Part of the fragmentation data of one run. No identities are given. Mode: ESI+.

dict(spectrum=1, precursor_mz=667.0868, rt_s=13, mass=[623.0341,622.0286,540.0084,260.0278,256.8214,254.8248,196.8658,114.8938,112.8961], intensity=[19.2,100.0,6.9,4.8,8.4,4.1,4.7,5.7,13.4])

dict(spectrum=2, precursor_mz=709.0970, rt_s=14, mass=[623.0309,622.0289,88.0771], intensity=[13.9,100.0,17.7])

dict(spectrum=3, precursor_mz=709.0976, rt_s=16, mass=[623.0320,622.0284,540.0090,88.0763], intensity=[14.3,100.0,4.1,19.2])

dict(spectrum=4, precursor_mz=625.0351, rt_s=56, mass=[623.0317,622.0284,558.0160,540.0063,477.9901], intensity=[19.5,100.0,3.9,11.8,4.2])

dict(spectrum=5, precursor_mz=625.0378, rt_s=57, mass=[623.0322,622.0287,558.0168,540.0067,477.9903], intensity=[19.9,100.0,3.9,11.6,4.2])

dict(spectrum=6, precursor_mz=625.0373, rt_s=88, mass=[623.0318,622.0289,558.0174,540.0065,477.9905], intensity=[19.7,100.0,3.4,11.1,3.9])

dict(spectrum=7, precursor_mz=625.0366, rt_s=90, mass=[623.0322,622.0291,558.0174,540.0069,477.9892], intensity=[19.6,100.0,3.9,12.3,4.8])

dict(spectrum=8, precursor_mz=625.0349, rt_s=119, mass=[623.0319,622.0291,558.0176,540.0062,477.9906], intensity=[19.9,100.0,4.0,11.8,4.7])

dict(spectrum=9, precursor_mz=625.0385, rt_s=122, mass=[623.0317,622.0287,558.0165,540.0064,477.9905], intensity=[19.7,100.0,4.0,11.2,4.5])

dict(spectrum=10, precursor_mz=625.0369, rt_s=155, mass=[623.0324,622.0286,558.0173,540.0063,477.9896], intensity=[20.4,100.0,3.4,12.3,4.3])

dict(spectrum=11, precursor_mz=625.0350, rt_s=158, mass=[623.0319,622.0291,558.0176,540.0065,477.9899], intensity=[19.2,100.0,4.1,12.5,4.9])

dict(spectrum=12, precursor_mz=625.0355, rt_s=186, mass=[623.0325,622.0291,558.0175,540.0071,477.9904], intensity=[20.5,100.0,4.1,11.2,4.2])

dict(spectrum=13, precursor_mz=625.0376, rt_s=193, mass=[623.0315,622.0287,558.0172,540.0067,477.9883], intensity=[19.8,100.0,4.2,12.0,4.8])

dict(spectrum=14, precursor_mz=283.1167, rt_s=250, mass=[199.0370,198.0443,197.0385,179.1061,169.0448,163.0400,157.0179,111.0796,91.0544], intensity=[5.9,13.0,100.0,4.7,35.6,5.1,6.7,5.9,7.6])

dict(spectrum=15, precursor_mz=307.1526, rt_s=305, mass=[307.1485,237.1122,220.1773,219.1744,203.1410,193.0857,177.0882,167.9920,151.1121,139.0057,123.0814,93.0697,88.0749], intensity=[6.7,5.7,15.4,100.0,11.0,6.2,6.2,6.4,5.0,5.7,11.8,5.3,6.4])

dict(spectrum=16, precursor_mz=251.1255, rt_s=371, mass=[207.9893,195.0976,179.9939,177.0937,175.0259,166.9874,136.0232,97.0654], intensity=[21.8,6.5,100.0,5.5,6.8,12.4,36.7,5.2])

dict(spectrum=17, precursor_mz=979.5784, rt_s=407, mass=[526.2844,504.2998,503.2976,502.2941,500.2766,485.2821,484.2850,480.3070,479.2989,478.2937,460.2820,385.2769,362.2791,361.2749,338.2774,337.2745,216.0636,184.0720], intensity=[6.3,5.3,29.4,100.0,16.5,5.2,17.7,6.1,15.5,66.8,17.2,6.0,15.2,69.8,14.3,50.5,10.5,5.6])

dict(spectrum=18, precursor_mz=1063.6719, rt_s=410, mass=[1063.6718,1061.6536,566.3325,546.3454,545.3423,544.3409,543.3219,542.3224,522.3484,521.3461,520.3414,502.3294,484.2465,483.2511,313.2758,184.0746,105.1123,104.1086], intensity=[25.6,4.7,6.4,9.3,31.3,94.6,8.7,43.0,9.9,31.1,100.0,7.4,6.3,16.7,12.1,49.3,4.9,48.1])

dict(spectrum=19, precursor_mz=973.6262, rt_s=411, mass=[544.3389,542.3215,539.2858,524.2756,522.3512,521.3428,520.3416,503.3380,502.3304,498.2589,483.2471,481.2390,337.2755,313.2757,283.1172,184.0739,137.0579,104.1076], intensity=[5.8,8.7,3.5,4.7,4.8,31.8,100.0,3.5,6.6,3.1,5.5,3.7,3.2,8.6,3.1,22.8,4.6,9.6])

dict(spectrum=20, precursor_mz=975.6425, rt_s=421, mass=[518.3232,498.3468,497.3444,496.3410,478.3302,184.0742,104.1079], intensity=[9.3,4.8,27.3,100.0,5.1,19.6,8.5])

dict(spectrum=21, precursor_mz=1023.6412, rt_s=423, mass=[544.3402,518.3217,498.3468,497.3431,496.3410,478.3298,184.0741,104.1080], intensity=[3.9,9.5,4.0,27.1,100.0,5.8,22.1,10.9])

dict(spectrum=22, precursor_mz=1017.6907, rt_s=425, mass=[1017.6874,545.3453,544.3382,524.3743,523.3606,522.3565,519.3287,518.3237,497.3457,496.3417,485.2695,480.3090,478.3348,459.2501,339.2931,185.0775,184.0744,104.1087], intensity=[24.0,3.8,18.5,6.0,13.8,59.1,4.5,15.2,24.1,79.1,6.3,13.0,3.3,5.3,9.2,5.1,100.0,14.0])

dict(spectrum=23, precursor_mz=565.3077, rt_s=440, mass=[565.3091,563.3655,547.2963,340.2936,339.2896,301.0640,279.1197,237.1129,227.0249,211.0932,197.0805,157.0980,147.0597,137.0588,135.1167,129.0486,123.0411,121.1026], intensity=[25.1,7.5,7.1,26.5,92.8,9.3,6.2,7.5,28.7,7.8,7.6,13.6,38.2,11.9,5.6,100.0,6.8,6.5])

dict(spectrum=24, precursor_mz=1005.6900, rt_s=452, mass=[526.3764,526.2885,525.3751,524.3727,506.3607,482.3238,341.3063,185.0773,184.0741], intensity=[4.5,7.3,25.1,75.4,3.5,7.4,4.5,5.6,100.0])

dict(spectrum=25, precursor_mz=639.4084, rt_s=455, mass=[639.4090,339.1443,337.1570,325.1274,323.1504,311.1452,295.1206,271.1168,267.1200,237.1095,209.0791,197.0771,193.0836,184.0745,181.0880,179.0723,137.0568,123.0430], intensity=[100.0,0.9,0.7,0.6,0.9,0.8,0.6,0.7,0.9,0.7,1.8,0.6,0.6,3.3,0.7,0.7,0.7,1.5])

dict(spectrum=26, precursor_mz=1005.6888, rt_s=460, mass=[547.3575,546.3541,526.3783,525.3749,524.3733,506.3636,184.0749,104.1082], intensity=[3.2,12.8,5.9,27.4,100.0,4.1,16.6,10.6])

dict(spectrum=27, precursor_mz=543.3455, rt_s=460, mass=[506.3645,488.2847,487.2806,342.3146,341.3077,209.0784,184.0735,146.9824,104.1084], intensity=[4.4,14.6,100.0,3.6,21.2,3.8,4.6,20.8,38.6])

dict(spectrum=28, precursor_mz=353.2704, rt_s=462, mass=[351.1786,351.1411,293.1386,265.1053,261.2210,209.0778,193.0816,181.0809,177.0924,173.1328,165.0520,135.1208,123.0421,121.1026,121.0613,109.1007,95.0871,81.0715], intensity=[47.6,50.2,100.0,51.1,78.2,59.8,70.8,55.9,62.0,66.4,69.9,71.6,65.5,80.4,56.3,73.3,63.8,88.6])

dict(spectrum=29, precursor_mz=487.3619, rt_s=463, mass=[487.3627,447.2852,446.2754,445.2690,367.3197,253.1043,237.1109,210.0839,209.0799,197.0797,183.0614,179.0688,176.9944,169.0882,137.0599,123.0427,121.1012,120.9707], intensity=[100.0,9.7,2.5,10.7,2.8,1.4,2.0,1.4,4.0,2.5,1.4,2.3,3.6,1.4,1.3,3.0,1.4,1.2])

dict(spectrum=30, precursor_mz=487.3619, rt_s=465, mass=[487.3618,447.2855,446.2814,445.2694,427.2744,283.1162,265.1032,255.1194,209.0799,197.0804,181.0826,179.0703,176.9925,167.1058,165.0909,137.0587,123.0419,121.0649], intensity=[100.0,2.7,2.5,10.5,1.1,1.0,1.1,1.1,1.8,3.3,1.8,1.3,2.1,0.9,1.0,1.7,2.2,2.2])

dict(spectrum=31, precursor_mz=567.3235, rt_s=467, mass=[567.3232,565.3699,549.3113,343.3158,342.3093,341.3065,301.0620,227.0260,181.0853,147.0595,130.0517,129.0489,123.0427], intensity=[25.9,24.0,7.3,4.4,25.5,100.0,8.7,28.1,3.2,41.6,6.0,84.8,4.9])

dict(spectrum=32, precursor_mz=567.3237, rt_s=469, mass=[567.3203,565.3699,549.3093,342.3101,341.3062,323.1497,311.1459,267.1233,227.0253,181.0830,147.0594,144.1022,137.0574,131.0649,130.0513,129.0491,123.0810,123.0413], intensity=[26.8,47.6,6.2,24.8,100.0,5.0,4.9,4.2,28.0,4.1,26.8,4.0,3.8,5.6,6.4,66.4,4.8,6.8])

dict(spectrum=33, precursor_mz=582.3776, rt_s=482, mass=[582.3713,558.0134,342.3094,341.3062,209.0795,197.0776,173.0758,162.1142,145.1061,144.1030,137.0589,123.0429,116.0710], intensity=[3.5,3.3,9.4,42.4,4.4,3.7,12.2,3.7,8.8,100.0,3.7,4.5,11.1])

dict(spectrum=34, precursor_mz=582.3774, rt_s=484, mass=[342.3090,341.3057,209.0802,162.1122,145.1053,144.1030,123.0429,116.0714], intensity=[9.0,36.8,3.1,5.5,8.1,100.0,4.4,18.9])

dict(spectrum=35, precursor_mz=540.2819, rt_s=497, mass=[538.3805,537.3783,522.2723,497.2906,295.1138,251.1270,237.1110,235.1319,227.1261,221.1186,209.0797,197.0830,193.0857,169.9908,168.9973,167.9945,137.0590,123.0436], intensity=[5.2,13.7,10.3,7.9,10.4,5.5,9.3,6.5,5.7,5.5,6.9,5.0,7.2,13.0,9.8,100.0,4.9,10.2])

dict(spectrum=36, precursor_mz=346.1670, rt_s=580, mass=[346.1668,234.0418,208.0262,169.9907,168.9968,167.9944,166.9864,137.1332,136.0225,123.1181,109.1022,95.0864,81.0712], intensity=[16.2,7.4,22.4,8.7,9.1,100.0,5.9,6.1,3.4,17.9,15.3,6.8,6.7])

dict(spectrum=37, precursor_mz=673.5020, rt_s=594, mass=[673.5006,671.4874,393.2622,391.2489,337.2371,336.2256,335.2194,329.1586,311.1473,255.1208,237.1121,223.0930,209.0797,197.0785,193.0846,181.0845,137.0576,123.0429], intensity=[100.0,42.4,3.9,2.4,6.1,2.0,3.8,4.7,2.6,2.6,3.7,2.3,4.8,4.6,2.3,3.9,4.3,8.1])

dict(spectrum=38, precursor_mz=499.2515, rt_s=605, mass=[295.1528,267.1206,255.1205,251.1277,237.1103,223.0947,209.0793,197.0792,195.0985,193.0842,181.0849,179.1069,179.0687,177.0919,167.9933,137.0586,123.0810,123.0424], intensity=[23.2,23.0,29.5,20.1,50.3,20.2,41.5,28.7,24.5,22.8,24.7,19.7,28.5,20.5,21.6,34.5,27.8,100.0])

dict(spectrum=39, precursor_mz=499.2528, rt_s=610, mass=[295.1545,283.1176,255.1210,239.0905,237.1117,223.0968,197.0774,195.0986,193.0859,181.0843,179.1070,177.0905,165.0551,137.0970,137.0577,123.0826,123.0435,121.0630], intensity=[30.3,23.4,24.6,25.8,45.9,25.6,45.2,35.9,31.9,64.4,33.8,27.5,22.6,23.4,44.8,25.4,100.0,28.9])

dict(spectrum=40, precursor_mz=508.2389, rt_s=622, mass=[342.2558,341.2513,297.2094,296.2131,295.2101,261.2214,225.1317,207.1212,183.1216,167.0887,157.1056,137.0430,123.0433,121.1018,115.0589,95.0868,81.0718], intensity=[5.5,23.5,4.9,21.9,100.0,3.2,7.3,3.1,3.6,4.2,3.6,3.1,3.1,3.2,3.2,3.8,3.2])

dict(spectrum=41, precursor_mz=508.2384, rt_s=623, mass=[342.2551,341.2521,297.2099,296.2135,295.2103,277.2001,261.2222,225.1319,197.1366,181.1070,171.1214,167.0897,137.0423,123.1177,109.1020,95.0864], intensity=[7.2,27.4,5.5,19.3,100.0,3.1,3.7,5.8,4.4,3.7,7.3,3.8,3.2,4.6,5.6,4.5])

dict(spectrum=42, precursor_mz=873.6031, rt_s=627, mass=[873.6021,871.6135,871.4294,385.1873,283.1150,255.1212,253.1047,251.1281,237.1084,209.0793,197.0787,195.0992,193.0838,181.0852,173.0744,153.0535,137.0583,123.0418], intensity=[100.0,2.9,1.8,2.0,1.9,2.2,2.9,1.7,2.5,2.0,3.5,2.4,2.1,3.0,3.5,2.0,3.6,3.8])

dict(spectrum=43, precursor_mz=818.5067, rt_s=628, mass=[815.5738,802.5032,801.5014,800.4941,799.4843,798.4804,351.2536,339.2921,290.1041,277.2194,227.1293,184.0761,181.0847,169.9911,168.9977,167.9946,137.0579,123.0420], intensity=[8.5,9.5,23.3,39.4,7.4,13.9,11.0,6.2,7.9,7.7,9.2,7.8,6.4,7.4,9.2,100.0,8.3,10.3])

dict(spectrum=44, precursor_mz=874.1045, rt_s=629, mass=[874.1057,872.5922,871.6429,413.1819,367.1750,295.1552,253.1047,237.1109,223.0944,211.0941,209.0777,197.0798,195.0979,181.0820,173.0737,163.0730,137.0594,123.0431], intensity=[100.0,3.8,3.9,2.9,2.3,2.7,2.6,3.9,2.7,2.2,3.0,2.9,2.6,2.7,3.2,2.3,4.3,7.9])

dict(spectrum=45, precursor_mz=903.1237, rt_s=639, mass=[903.1239,679.4609,599.5054,563.3762,329.1677,295.1503,283.1139,271.1147,255.1221,237.1119,223.0979,211.0940,209.0793,197.0807,181.0828,179.0684,137.0574,123.0437], intensity=[100.0,1.8,2.1,1.8,1.2,1.4,1.7,1.2,1.3,1.9,1.3,1.9,2.8,2.4,1.4,1.5,2.2,2.4])

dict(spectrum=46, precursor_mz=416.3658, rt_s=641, mass=[416.3655,205.1232,191.1073,177.0920,152.0812,151.0762,150.0685,123.0810], intensity=[21.6,3.7,20.0,7.9,14.5,100.0,18.9,4.0])

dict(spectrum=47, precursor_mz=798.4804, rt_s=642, mass=[798.4797,782.4733,781.4712,780.4698,613.4880,416.3679,337.2744,335.2587,259.2072,169.9901,168.9979,167.9947,137.0593,123.0430], intensity=[18.2,6.5,11.7,21.7,3.6,3.1,9.4,3.8,4.0,8.3,8.2,100.0,3.1,3.4])

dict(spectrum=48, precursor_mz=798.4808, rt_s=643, mass=[798.4788,782.4714,781.4724,780.4703,613.4819,351.2524,337.2741,259.2066,169.9909,168.9966,167.9946,123.0419], intensity=[16.6,4.7,11.7,19.1,3.7,3.1,10.1,4.4,7.8,9.3,100.0,3.1])

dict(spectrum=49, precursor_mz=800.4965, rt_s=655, mass=[800.4960,784.4799,783.4900,782.4830,615.4995,353.2701,337.2745,279.2325,169.9908,168.9983,167.9942], intensity=[13.5,3.7,11.2,20.6,3.7,3.7,10.8,4.5,8.7,9.1,100.0])

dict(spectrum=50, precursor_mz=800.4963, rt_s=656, mass=[800.4959,784.4875,783.4880,782.4849,353.2682,337.2741,279.2337,261.2219,169.9902,168.9970,167.9943], intensity=[15.9,4.5,13.1,20.9,3.5,10.5,4.9,3.4,8.5,10.1,100.0])

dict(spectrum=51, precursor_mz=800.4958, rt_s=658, mass=[800.4947,784.4877,783.4879,782.4849,353.2698,337.2747,279.2326,261.2229,169.9906,168.9971,167.9943], intensity=[15.3,5.8,13.1,22.6,3.3,10.2,3.9,3.1,8.4,9.7,100.0])

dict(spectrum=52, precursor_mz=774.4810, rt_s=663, mass=[774.4775,758.4720,757.4722,756.4668,589.4816,351.2531,333.2430,314.2789,313.2749,277.2162,259.2072,209.0799,169.9901,168.9965,167.9948,123.1188,123.0438,109.1024], intensity=[15.3,4.3,8.7,18.9,3.6,4.2,3.5,4.7,14.0,3.5,6.6,3.9,7.9,8.3,100.0,3.3,4.5,3.9])

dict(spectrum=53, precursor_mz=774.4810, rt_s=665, mass=[774.4797,771.5728,758.4675,757.4722,756.4717,589.4852,351.2552,313.2737,277.2193,259.2045,255.1263,197.0798,184.0748,169.9917,168.9991,167.9944,123.0803,123.0425], intensity=[21.0,4.5,4.4,11.3,23.4,5.1,4.8,17.0,5.5,5.1,4.4,9.0,4.2,9.6,9.5,100.0,4.9,5.9])

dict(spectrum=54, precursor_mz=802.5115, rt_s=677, mass=[802.5107,786.5023,785.5018,784.5002,339.2910,337.2743,169.9905,168.9980,167.9943], intensity=[13.9,7.0,11.3,21.8,4.7,9.3,8.2,6.3,100.0])

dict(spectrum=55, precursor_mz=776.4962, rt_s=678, mass=[776.4949,760.4892,759.4875,758.4847,591.5003,353.2710,335.2601,313.2752,279.2313,261.2226,169.9908,168.9971,167.9943,109.1021], intensity=[15.4,6.5,13.7,23.9,3.7,4.5,3.6,14.6,6.0,4.0,10.5,10.6,100.0,3.1])

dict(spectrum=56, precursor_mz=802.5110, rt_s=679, mass=[802.5117,786.4980,785.5006,784.5002,339.2895,337.2739,279.2323,169.9903,168.9963,167.9942], intensity=[13.9,4.8,12.6,23.6,6.5,5.3,3.6,8.4,10.9,100.0])

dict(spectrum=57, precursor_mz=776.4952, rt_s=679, mass=[776.4957,760.4860,759.4862,758.4850,591.4968,353.2683,314.2802,313.2747,279.2327,261.2216,169.9909,168.9970,167.9944], intensity=[13.6,5.9,11.2,27.5,3.1,3.6,3.6,14.7,4.1,4.5,8.8,8.8,100.0])

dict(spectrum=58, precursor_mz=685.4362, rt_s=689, mass=[685.4363,381.1914,379.1764,369.1888,367.1718,329.1568,323.1476,311.1445,255.1198,251.1270,237.1110,211.0956,209.0787,197.0776,181.0837,137.0573,123.0802,123.0420], intensity=[100.0,1.1,0.8,0.9,0.8,1.6,1.2,0.8,1.2,0.9,1.3,0.8,1.3,0.9,0.9,1.1,0.8,0.8])

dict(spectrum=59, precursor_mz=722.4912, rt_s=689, mass=[686.4407,685.4364,665.4601,664.4581,663.4534,609.3986,608.3956,607.3920,553.3337,552.3331,551.3294,497.2749,496.2699,495.2671,440.2088,439.2043], intensity=[7.2,32.9,8.9,31.3,64.7,9.1,39.0,88.9,5.8,38.5,100.0,4.4,27.0,83.3,4.4,16.5])

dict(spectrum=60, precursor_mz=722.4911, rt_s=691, mass=[686.4394,685.4362,665.4617,664.4569,663.4539,609.3985,608.3951,607.3918,553.3359,552.3325,551.3292,497.2728,496.2709,495.2669,440.2094,439.2046], intensity=[7.1,35.8,6.4,30.0,62.2,8.6,40.4,93.6,7.9,38.8,100.0,4.7,27.9,91.0,3.6,15.3])

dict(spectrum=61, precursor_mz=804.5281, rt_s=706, mass=[804.5222,788.5272,787.5190,786.5134,355.2899,339.2915,337.2767,195.0979,169.9931,168.9955,167.9945], intensity=[11.1,3.5,7.5,20.8,5.3,9.3,3.9,3.9,4.6,7.4,100.0])

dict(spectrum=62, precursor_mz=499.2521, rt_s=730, mass=[311.1463,295.1512,267.1236,255.1197,253.1064,251.1263,237.1105,235.1288,209.0773,197.0799,195.1009,183.0608,181.0842,179.1043,179.0683,137.0588,123.0422,121.0628], intensity=[20.6,36.1,19.8,38.1,25.9,28.9,71.5,22.5,33.2,40.6,40.0,27.8,54.9,30.4,39.2,41.0,100.0,29.9])

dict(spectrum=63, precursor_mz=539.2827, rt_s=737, mass=[537.3036,537.2590,299.3050,295.1475,295.1164,293.1347,283.2848,283.1172,282.2805,281.2972,253.1065,251.1276,237.1102,207.0978,195.0993,181.0826,137.0572,123.0422], intensity=[12.1,18.6,26.1,12.9,12.8,12.0,17.7,12.7,100.0,13.3,19.5,20.8,24.0,13.9,14.0,20.6,13.7,51.2])

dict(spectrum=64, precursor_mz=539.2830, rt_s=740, mass=[537.2595,299.3052,295.1531,283.2856,282.2811,279.1193,267.1176,251.1300,237.1118,223.0949,197.0793,195.1010,193.0850,181.0844,179.1049,177.0898,137.0594,123.0429], intensity=[25.4,21.4,22.9,26.9,100.0,26.0,16.2,18.4,24.1,26.2,16.0,18.3,22.5,28.6,15.8,16.3,16.4,25.3])

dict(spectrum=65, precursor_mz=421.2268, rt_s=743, mass=[421.2243,419.3116,419.2805,419.1976,363.2147,363.1800,361.2382,321.1422,293.1366,277.1396,251.0867,237.1118,209.0813,193.0846,177.0893,163.0717,146.9829,123.0434], intensity=[100.0,37.1,32.7,13.6,14.7,17.7,17.8,37.8,18.4,13.9,14.1,23.8,13.7,33.8,14.3,16.3,15.2,20.1])

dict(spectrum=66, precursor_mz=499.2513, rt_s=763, mass=[497.2719,295.1527,255.1231,253.1042,251.1272,237.1106,223.0955,221.1152,209.0795,197.0786,195.1002,193.0845,181.0852,179.1038,177.0888,137.0585,123.0423,121.0634], intensity=[23.5,25.3,26.6,27.6,32.0,57.7,34.5,24.4,51.1,42.6,28.7,32.1,68.8,28.4,26.1,31.3,100.0,24.9])

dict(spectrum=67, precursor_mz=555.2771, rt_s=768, mass=[553.2937,295.1535,295.1166,293.1369,281.1340,267.1208,251.1262,237.1103,235.1314,223.0958,209.0799,197.0786,195.0994,193.0860,181.0846,163.0737,137.0580,123.0422], intensity=[23.7,25.6,27.7,25.4,24.8,29.7,40.2,63.1,29.1,36.1,57.0,42.3,30.7,47.7,55.0,28.8,59.7,100.0])

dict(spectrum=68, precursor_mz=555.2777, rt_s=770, mass=[555.2784,311.1457,309.1681,295.1525,295.1175,279.1224,267.1204,237.1091,235.1294,223.0972,209.0799,197.0796,195.0991,193.0847,181.0838,179.0694,137.0581,123.0427], intensity=[35.0,43.0,33.4,51.8,31.9,29.8,28.5,69.8,32.9,37.5,39.9,57.9,43.9,36.1,63.8,52.0,43.7,100.0])

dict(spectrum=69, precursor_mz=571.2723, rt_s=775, mass=[329.1565,311.1514,307.1494,295.1493,267.1218,255.1217,253.1044,251.1261,237.1093,211.0933,209.0796,197.0785,195.0991,181.0851,179.0677,165.0539,137.0575,123.0421], intensity=[53.1,30.7,23.0,29.7,33.0,30.2,28.6,24.2,40.1,29.6,69.5,52.5,42.6,45.3,24.1,22.6,52.7,100.0])

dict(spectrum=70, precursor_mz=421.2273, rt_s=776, mass=[419.3089,419.2834,419.2411,363.1759,321.1446,251.1267,237.1116,235.1301,235.0943,221.0577,209.0793,197.0791,193.0841,179.0685,177.0890,146.9821,137.0583,123.0433], intensity=[51.8,56.9,64.6,46.1,73.3,41.0,70.1,66.4,38.2,38.7,69.5,47.2,59.9,70.1,40.9,58.0,38.2,100.0])

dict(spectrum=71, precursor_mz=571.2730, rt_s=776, mass=[329.1568,313.1650,311.1472,309.1325,267.1215,253.1054,251.1261,237.1098,235.1297,223.0949,209.0788,197.0806,195.1002,193.0856,181.0824,179.0679,137.0581,123.0424], intensity=[34.1,22.4,33.5,26.1,23.6,28.1,31.2,47.9,27.4,22.1,45.9,54.6,45.7,36.3,45.3,34.0,38.4,100.0])

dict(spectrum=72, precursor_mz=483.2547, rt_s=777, mass=[483.2551,481.2408,295.1515,293.1373,251.1262,237.1109,235.1314,223.0948,221.1170,209.0796,197.0800,195.1005,181.0848,179.0701,177.0895,137.0588,123.0421,121.0629], intensity=[30.3,39.3,43.3,30.2,23.9,62.1,23.6,50.8,25.0,43.9,40.0,35.9,57.7,45.5,22.8,31.6,100.0,24.7])

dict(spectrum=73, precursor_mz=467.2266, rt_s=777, mass=[467.2234,465.2344,295.1544,293.1379,279.1199,277.1438,267.1230,251.1246,249.1086,237.1109,235.1330,223.0950,209.0791,193.0860,181.0841,179.0682,137.0576,123.0425], intensity=[33.2,83.8,30.6,28.9,28.0,26.1,38.4,40.3,27.4,59.7,41.4,75.0,100.0,59.0,44.2,48.1,31.2,96.3])

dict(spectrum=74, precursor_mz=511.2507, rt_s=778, mass=[511.2529,509.2664,283.1158,267.1208,251.1245,237.1098,235.1305,223.0934,209.0794,197.0778,195.0996,193.0857,181.0846,179.0692,165.0531,153.0535,137.0588,123.0421], intensity=[44.7,34.3,23.8,50.8,24.4,44.9,30.8,30.2,58.8,52.0,28.7,41.4,36.0,32.3,22.2,24.2,42.5,100.0])

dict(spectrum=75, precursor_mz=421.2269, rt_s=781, mass=[419.3091,419.2786,419.2114,363.1772,321.1463,293.1370,251.1267,237.1099,235.1325,221.0560,197.0810,195.0992,193.0844,191.0705,181.0833,179.0687,146.9818,123.0430], intensity=[96.7,96.7,56.2,47.4,80.6,44.0,46.3,85.1,41.3,46.3,39.6,41.0,69.5,43.8,41.1,90.2,45.2,100.0])

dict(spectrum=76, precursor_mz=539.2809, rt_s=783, mass=[537.2556,295.1548,295.1156,293.1380,283.1173,282.2803,279.1205,265.1054,251.1232,237.1095,235.1314,223.0950,209.0794,195.0995,193.0846,181.0852,137.0575,123.0425], intensity=[43.1,36.0,34.0,30.3,30.5,44.8,30.9,28.2,29.7,60.5,34.4,50.3,63.1,46.8,31.4,49.2,43.9,100.0])

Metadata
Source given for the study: food metagenome
Instrument: maXis
Preparation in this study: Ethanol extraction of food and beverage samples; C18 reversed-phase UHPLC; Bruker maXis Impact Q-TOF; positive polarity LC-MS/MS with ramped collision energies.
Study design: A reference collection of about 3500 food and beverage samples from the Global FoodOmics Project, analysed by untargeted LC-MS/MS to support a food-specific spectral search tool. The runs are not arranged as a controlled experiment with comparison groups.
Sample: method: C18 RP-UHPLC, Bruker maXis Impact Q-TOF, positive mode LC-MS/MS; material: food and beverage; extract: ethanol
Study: Global Foodomics dataset 3500
Keywords: food
